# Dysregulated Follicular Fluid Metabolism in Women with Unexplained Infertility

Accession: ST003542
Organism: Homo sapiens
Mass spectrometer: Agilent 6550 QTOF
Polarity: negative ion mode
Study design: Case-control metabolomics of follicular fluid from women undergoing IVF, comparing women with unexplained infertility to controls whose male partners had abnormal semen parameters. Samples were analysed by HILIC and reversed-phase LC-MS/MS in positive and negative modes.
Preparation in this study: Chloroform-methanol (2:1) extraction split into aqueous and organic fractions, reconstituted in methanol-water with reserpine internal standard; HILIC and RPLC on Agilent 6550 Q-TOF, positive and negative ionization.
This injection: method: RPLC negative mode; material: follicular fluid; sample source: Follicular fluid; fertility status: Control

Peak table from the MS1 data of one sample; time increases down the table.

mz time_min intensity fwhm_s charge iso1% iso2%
221.8487 16.73 2.4e3 37 - - -
187.8704 16.73 2.2e3 20 - - -
171.8325 16.73 1.8e3 12 - - -
816.5288 16.73 1.4e3 14 - - -
794.5352 16.76 2.2e3 14 - - -
820.5550 16.76 1.5e3 14 - - -
818.5381 16.76 1.3e3 14 - - -
737.5318 16.78 1.4e3 14 - - -
240.9885 16.85 1.6e3 18 - - -
788.9430 16.85 1.3e3 7 - - -
739.0190 16.85 1.2e3 7 - - -
166.9228 16.87 1.1e3 16 - - -
733.0225 16.87 9.3e2 7 - - -
508.3380 16.90 1.1e3 16 - - -
141.8890 16.96 3.1e3 48 - - -
466.9952 16.96 1.4e3 15 - - -
112.9042 16.96 1.3e3 33 - - -
108.9008 16.96 1.1e3 16 - - -
255.2318 16.96 6.8e2 14 - - -
268.7927 16.96 6.1e2 9 - - -
558.3262 16.97 2.4e3 22 1 35 38
143.8861 16.97 2.1e3 63 - - -
158.8913 16.97 1.9e3 45 - - -
528.3021 16.97 1.6e3 16 - - -
237.0899 16.97 1.5e3 22 - - -
506.3222 16.97 1.3e3 16 - - -
296.9932 16.97 9.7e2 12 - - -
588.2580 16.97 9.7e2 16 - - -
590.2555 16.97 6.6e2 10 - - -
238.7928 16.97 4.6e2 17 - - -
111.0060 16.97 4.6e2 21 - - -
478.2926 16.97 4.2e2 10 - - -
110.9062 17.00 2.0e3 49 - - -
224.0602 17.00 1.1e3 17 - - -
526.9991 17.00 7.1e2 5 - - -
154.0608 17.00 6.6e2 18 - - -
152.8570 17.00 6.2e2 16 - - -
147.0054 17.00 5.4e2 20 - - -
168.0309 17.02 4.2e2 5 - - -
118.8985 17.02 4.0e2 23 - - -
302.9878 17.04 1.3e3 17 - - -
540.3289 17.04 1.1e3 18 - - -
196.9834 17.04 9.7e2 16 - - -
602.3003 17.04 7.1e2 11 - - -
451.0062 17.04 6.2e2 11 - - -
142.9145 17.04 5.1e2 19 - - -
304.9868 17.05 1.1e3 13 - - -
282.9792 17.05 8.7e2 10 - - -
225.8439 17.05 5.7e2 10 - - -
197.0009 17.09 6.8e2 15 - - -
191.0170 17.09 6.3e2 10 - - -
189.8650 17.09 3.1e2 11 - - -
268.7956 17.13 6.7e2 15 - - -
188.9967 17.13 5.8e2 26 - - -
185.0038 17.13 5.7e2 20 - - -
226.9899 17.13 5.5e2 7 - - -
252.9906 17.15 6.9e2 6 - - -
222.8493 17.15 5.5e2 18 - - -
355.0038 17.16 5.8e2 8 - - -
167.8341 17.16 4.6e2 26 - - -
410.9989 17.16 4.6e2 7 - - -
342.9819 17.20 5.4e2 13 - - -
331.0201 17.20 3.5e2 11 - - -
262.9927 17.21 7.1e2 16 - - -
272.9971 17.21 6.6e2 9 - - -
190.0126 17.21 3.4e2 9 - - -
198.9522 17.23 1.0e3 27 - - -
377.0046 17.23 5.6e2 7 - - -
165.0170 17.23 4.7e2 11 - - -
221.8445 17.25 1.8e3 10 - - -
224.9911 17.25 5.2e2 11 - - -
265.8495 17.25 4.8e2 25 - - -
270.9863 17.26 5.2e2 11 - - -
326.9857 17.26 4.8e2 12 - - -
246.9800 17.26 4.3e2 6 - - -
384.9988 17.26 3.6e2 9 - - -
118.0285 17.28 8.8e2 43 - - -
299.0137 17.28 7.3e2 10 - - -
284.9978 17.28 6.4e2 10 - - -
198.9989 17.28 6.4e2 13 - - -
263.8506 17.28 5.9e2 27 - - -
234.7991 17.28 4.0e2 16 - - -
282.9814 17.30 5.8e2 11 - - -
236.7984 17.30 4.2e2 23 - - -
380.9767 17.30 3.6e2 9 - - -
354.9878 17.30 3.3e2 5 - - -
228.9909 17.31 7.2e2 4 - - -
300.9903 17.33 5.6e2 4 - - -
226.9947 17.33 5.6e2 15 - - -
200.9243 17.33 4.3e2 7 - - -
278.9878 17.33 4.3e2 7 - - -
136.8616 17.35 1.6e3 44 - - -
240.9911 17.35 3.7e2 10 - - -
176.9249 17.36 2.9e3 11 - - -
131.9354 17.36 1.3e3 16 - - -
202.9240 17.36 7.9e2 14 - - -
184.9570 17.36 5.6e2 9 - - -
178.9235 17.39 1.3e3 17 - - -
139.9532 17.39 8.1e2 18 - - -
236.8942 17.39 6.4e2 11 - - -
204.9224 17.39 5.0e2 15 - - -
166.9486 17.39 4.3e2 6 - - -
148.8897 17.41 2.5e3 17 - - -
190.8900 17.41 2.0e3 25 - - -
156.9198 17.41 1.9e3 17 - - -
133.9321 17.41 1.0e3 11 - - -
175.9301 17.41 6.5e2 17 - - -
193.8953 17.41 5.0e2 15 - - -
196.8902 17.41 4.5e2 10 - - -
188.9786 17.41 3.6e2 10 - - -
194.8921 17.43 1.5e3 18 - - -
236.8978 17.43 8.7e2 16 - - -
176.9978 17.43 5.7e2 10 - - -
177.9257 17.43 4.0e2 10 - - -
183.9596 17.43 3.7e2 7 - - -
124.9810 17.43 3.5e2 12 - - -
191.0133 17.43 3.5e2 8 - - -
280.9902 17.43 3.5e2 11 - - -
228.8626 17.44 2.1e3 18 - - -
192.8912 17.44 2.0e3 13 - - -
170.8828 17.44 5.6e2 14 - - -
180.8783 17.44 4.9e2 18 - - -
266.7948 17.44 4.2e2 14 - - -
256.8210 17.44 3.8e2 14 - - -
140.9500 17.46 2.4e3 20 - - -
226.8659 17.46 2.1e3 18 - - -
178.8819 17.46 1.5e3 18 - - -
176.8851 17.46 1.4e3 17 - - -
220.8495 17.46 6.8e2 21 - - -
332.9179 17.46 4.3e2 7 - - -
166.8550 17.48 1.1e3 10 - - -
116.9491 17.48 8.5e2 56 - - -
238.8913 17.48 6.7e2 36 - - -
200.9607 17.48 6.4e2 25 - - -
264.9896 17.48 3.9e2 6 - - -
377.0812 17.48 3.6e2 14 - - -
258.8191 17.48 3.2e2 9 - - -
122.9833 17.49 5.1e2 21 - - -
235.9332 17.49 3.5e2 6 - - -
188.9097 17.49 3.5e2 10 - - -
296.9477 17.51 7.3e2 14 - - -
222.8457 17.51 6.6e2 22 - - -
186.8720 17.51 6.4e2 50 - - -
178.9560 17.51 5.2e2 22 - - -
114.9283 17.51 5.0e2 5 - - -
171.0176 17.51 4.1e2 18 - - -
196.9856 17.51 3.7e2 8 - - -
288.8706 17.51 3.2e2 9 - - -
210.8968 17.53 2.9e3 40 - - -
168.8344 17.53 1.7e3 14 - - -
158.9499 17.53 1.5e3 27 - - -
152.9771 17.53 1.3e3 26 - - -
114.9533 17.53 1.1e3 24 - - -
136.9129 17.53 1.1e3 23 - - -
222.9218 17.53 5.7e2 43 - - -
126.9024 17.53 5.7e2 12 - - -
268.7994 17.53 4.7e2 12 - - -
224.8454 17.53 4.1e2 5 - - -
196.8874 17.53 3.6e2 13 - - -
168.9469 17.54 1.5e3 31 - - -
125.8718 17.54 7.6e2 9 - - -
331.9174 17.54 7.4e2 68 - - -
332.9129 17.54 4.7e2 14 - - -
280.9349 17.54 4.5e2 9 - - -
286.8758 17.54 2.9e2 9 - - -
130.9234 17.56 3.1e3 33 - - -
158.9183 17.56 3.0e3 33 - - -
220.9252 17.56 1.8e3 34 - - -
176.9172 17.56 1.7e3 30 - - -
212.8935 17.56 1.6e3 39 - - -
200.9193 17.56 1.1e3 32 - - -
252.8943 17.56 6.1e2 10 - - -
225.8436 17.56 5.3e2 22 - - -
181.8368 17.56 4.4e2 28 - - -
209.8321 17.56 4.2e2 18 - - -
263.8503 17.56 3.8e2 10 - - -
154.9580 17.59 1.7e3 40 - - -
170.9436 17.59 1.7e3 30 - - -
144.9449 17.59 1.5e3 34 - - -
232.9330 17.59 1.2e3 20 - - -
207.8347 17.59 9.3e2 64 - - -
122.8929 17.59 8.1e2 26 - - -
312.8804 17.59 7.4e2 31 - - -
314.8755 17.59 5.9e2 29 - - -
159.8571 17.59 5.3e2 12 - - -
196.9423 17.59 4.1e2 14 - - -
108.9004 17.59 3.7e2 9 - - -
184.9483 17.61 1.1e3 38 - - -
205.8374 17.61 1.0e3 48 - - -
216.9212 17.61 1.0e3 16 - - -
272.9014 17.61 7.6e2 7 - - -
127.8689 17.61 4.5e2 27 - - -
100.9550 17.61 3.4e2 16 - - -
214.8573 17.61 2.6e2 7 - - -
172.9245 17.63 3.3e3 38 - - -
234.9301 17.63 3.1e3 66 1 12 -
270.9074 17.63 2.4e3 58 - - -
194.9269 17.64 2.2e3 41 - - -
193.9293 17.64 4.8e2 25 - - -
258.8163 17.64 4.6e2 6 - - -
253.8242 17.64 3.4e2 8 - - -
218.9285 17.66 1.6e3 41 - - -
250.8950 17.66 7.2e2 16 - - -
246.9250 17.66 5.2e2 19 - - -
296.9070 17.66 4.5e2 17 - - -
268.9115 17.68 1.1e3 32 - - -
182.9535 17.68 1.1e3 29 - - -
176.9967 17.68 4.4e2 10 - - -
271.9083 17.68 4.3e2 11 - - -
310.9100 17.68 2.9e2 6 - - -
272.9039 17.69 8.5e2 64 - - -
180.9715 17.69 7.4e2 19 - - -
214.9241 17.69 7.3e2 20 - - -
216.9166 17.69 5.9e2 14 - - -
164.9249 17.69 4.2e2 19 - - -
280.9365 17.71 4.9e2 37 - - -
296.9494 17.71 3.9e2 4 - - -
230.9544 17.71 3.8e2 15 - - -
202.9591 17.73 1.0e3 30 - - -
332.9180 17.73 6.4e2 8 - - -
230.8374 17.73 3.9e2 13 - - -
110.9032 17.74 4.8e2 10 - - -
260.7856 17.74 4.7e2 14 - - -
228.8529 17.76 6.3e2 10 - - -
328.8670 17.76 3.7e2 17 - - -
138.9441 17.79 5.2e2 26 - - -
230.9856 17.79 5.0e2 7 - - -
238.9784 17.79 3.9e2 9 - - -
252.9409 17.81 1.3e3 59 - - -
178.8947 17.81 5.1e2 22 - - -
250.8968 17.81 5.0e2 7 - - -
208.9006 17.83 1.9e3 45 - - -
188.9803 17.83 1.1e3 24 - - -
220.9851 17.83 5.8e2 25 - - -
256.8210 17.83 5.0e2 17 - - -
286.8770 17.83 3.6e2 8 - - -
236.9090 17.84 1.1e3 26 - - -
142.9928 17.84 5.2e2 13 - - -
270.9825 17.86 4.5e2 13 - - -
232.9289 17.88 8.0e2 23 - - -
168.8491 17.88 6.2e2 14 - - -
222.8391 17.88 6.0e2 7 - - -
288.8751 17.88 4.3e2 24 - - -
266.8532 17.88 3.9e2 7 - - -
218.9851 17.89 5.0e2 18 - - -
332.9147 17.91 7.1e2 21 - - -
198.9495 17.91 2.8e2 13 - - -
228.8610 17.93 7.7e2 18 - - -
407.8998 17.93 4.4e2 18 - - -
408.8952 17.94 3.8e2 10 - - -
284.9987 17.94 3.4e2 8 - - -
192.9854 17.96 5.9e2 10 - - -
258.8169 17.96 4.4e2 25 - - -
170.8816 17.99 1.7e3 50 - - -
216.9190 17.99 6.3e2 47 - - -
154.9882 17.99 4.9e2 9 - - -
210.9298 17.99 4.1e2 12 - - -
172.9556 18.01 6.0e2 36 - - -
142.9904 18.01 4.6e2 20 - - -
172.8781 18.03 8.0e2 56 - - -
254.7680 18.04 4.1e2 14 - - -
114.9313 18.04 3.0e2 11 - - -
406.8992 18.06 1.3e3 80 - - -
261.8111 18.06 4.0e2 6 - - -
154.9905 18.08 4.7e2 37 - - -
230.9556 18.08 2.9e2 10 - - -
256.7641 18.09 6.8e2 15 - - -
256.8186 18.09 4.6e2 11 - - -
185.8727 18.09 4.1e2 9 - - -
408.8985 18.09 3.9e2 8 - - -
110.9234 18.09 2.5e2 8 - - -
179.8412 18.14 7.5e2 9 - - -
228.8436 18.16 8.5e2 20 - - -
192.9881 18.16 7.3e2 55 - - -
258.7637 18.19 5.0e2 21 - - -
260.7836 18.19 4.0e2 13 - - -
171.0172 18.19 3.8e2 5 - - -
190.8870 18.21 5.6e2 23 - - -
198.9513 18.21 5.0e2 7 - - -
218.9255 18.23 5.3e2 10 - - -
112.9021 18.23 4.8e2 14 - - -
148.8898 18.23 4.1e2 12 - - -
407.8988 18.24 3.6e2 11 - - -
230.9865 18.28 4.4e2 25 - - -
220.8437 18.29 8.2e2 58 - - -
177.8427 18.29 6.9e2 42 - - -
210.9282 18.29 5.1e2 17 - - -
258.8179 18.29 4.3e2 9 - - -
176.9165 18.31 8.3e2 6 - - -
222.8405 18.31 5.5e2 68 - - -
134.9155 18.33 1.6e3 83 - - -
126.9025 18.33 5.0e2 24 - - -
204.8235 18.33 4.5e2 14 - - -
268.7959 18.33 4.2e2 22 - - -
286.8788 18.33 2.4e2 6 - - -
228.8459 18.34 5.7e2 8 - - -
220.9842 18.34 4.7e2 48 - - -
261.8103 18.34 3.3e2 11 - - -
194.8783 18.36 4.7e2 13 - - -
212.8582 18.36 3.2e2 5 - - -
128.9939 18.36 2.7e2 16 - - -
228.8401 18.41 5.0e2 12 - - -
377.0820 18.41 3.6e2 13 - - -
314.8778 18.43 6.8e2 22 - - -
230.8392 18.43 4.4e2 8 - - -
256.7647 18.45 8.3e2 90 - - -
280.9843 18.45 2.7e2 10 - - -
254.7682 18.46 6.1e2 65 - - -
164.9268 18.46 5.2e2 9 - - -
214.8550 18.46 3.3e2 8 - - -
159.8431 18.48 8.8e2 9 - - -
266.7951 18.48 5.1e2 21 - - -
202.9591 18.50 5.4e2 29 - - -
162.0181 18.51 7.6e2 50 - - -
204.9875 18.55 6.1e2 24 - - -
253.8240 18.55 4.8e2 24 - - -
310.9111 18.55 4.8e2 10 - - -
157.9547 18.55 3.0e2 10 - - -
218.9293 18.56 8.9e2 55 - - -
186.8701 18.60 4.3e2 18 - - -
192.9899 18.61 6.7e2 11 - - -
228.8557 18.61 4.4e2 6 - - -
133.8843 18.61 3.2e2 11 - - -
268.9092 18.63 5.4e2 13 - - -
162.9993 18.63 3.7e2 15 - - -
314.8736 18.65 5.4e2 5 - - -
127.8684 18.65 3.3e2 8 - - -
136.8611 18.66 8.2e2 52 - - -
176.9125 18.66 7.8e2 27 - - -
180.9875 18.66 6.8e2 20 - - -
154.9577 18.66 6.3e2 10 - - -
204.8225 18.66 4.7e2 17 - - -
236.9282 18.66 4.5e2 12 - - -
258.7625 18.68 6.8e2 50 - - -
168.9457 18.68 5.0e2 29 - - -
261.8107 18.68 4.6e2 29 - - -
178.9915 18.68 3.4e2 17 - - -
210.9299 18.70 5.7e2 70 - - -
184.9484 18.71 7.9e2 68 - - -
331.9156 18.71 5.4e2 11 - - -
168.8348 18.73 9.6e2 27 - - -
406.8960 18.73 8.8e2 5 - - -
181.8354 18.73 3.3e2 12 - - -
168.9889 18.73 2.5e2 5 - - -
182.9527 18.78 4.7e2 80 - - -
138.9424 18.78 3.1e2 16 - - -
136.8628 18.80 5.7e2 8 - - -
232.9242 18.81 1.1e3 68 - - -
154.9504 18.81 7.0e2 8 - - -
242.9859 18.81 5.6e2 49 - - -
116.9488 18.85 5.4e2 11 - - -
408.8984 18.85 3.2e2 15 - - -
186.9978 18.85 3.2e2 9 - - -
164.9244 18.86 5.9e2 52 - - -
176.9168 18.88 1.0e3 4 - - -
177.8415 18.88 6.1e2 21 - - -
115.9192 18.88 4.7e2 31 - - -
180.9874 18.90 7.3e2 5 - - -
348.8841 18.90 5.6e2 13 - - -
268.9113 18.91 6.1e2 47 - - -
216.9197 18.91 5.6e2 26 - - -
185.8737 18.91 5.3e2 44 - - -
316.8749 18.91 3.4e2 20 - - -
132.8812 18.93 2.1e3 11 - - -
143.8856 18.93 1.1e3 86 - - -
200.9192 18.93 4.4e2 28 - - -
292.8993 18.93 2.8e2 7 - - -
208.9325 18.97 1.2e3 80 - - -
172.9555 19.00 7.1e2 58 - - -
218.9267 19.00 4.5e2 10 - - -
270.9068 19.02 1.9e3 117 - - -
152.9773 19.02 5.5e2 42 - - -
186.8716 19.02 5.1e2 13 - - -
268.7987 19.03 5.0e2 13 - - -
202.9596 19.05 6.5e2 19 - - -
408.9001 19.05 3.8e2 9 - - -
205.8382 19.07 7.6e2 28 - - -
125.8714 19.07 4.4e2 38 - - -
216.9886 19.07 4.2e2 20 - - -
170.9860 19.08 4.2e2 27 - - -
171.0175 19.08 2.9e2 11 - - -
132.8677 19.10 1.6e3 7 - - -
310.9120 19.10 4.3e2 14 - - -
210.8974 19.12 1.3e3 89 - - -
256.8205 19.12 5.7e2 110 - - -
116.9492 19.12 4.8e2 40 - - -
228.8534 19.12 4.5e2 8 - - -
127.8693 19.13 3.5e2 13 - - -
212.8921 19.17 7.3e2 19 - - -
180.8561 19.17 3.9e2 8 - - -
157.9533 19.17 2.8e2 9 - - -
198.9524 19.18 6.5e2 59 - - -
114.9532 19.18 5.7e2 41 - - -
218.9858 19.18 4.0e2 17 - - -
266.7870 19.18 3.9e2 13 - - -
230.9027 19.18 3.7e2 15 - - -
202.8017 19.20 5.0e2 15 - - -
216.9220 19.22 7.4e2 11 - - -
240.9908 19.22 2.8e2 8 - - -
146.9871 19.23 2.9e2 11 - - -
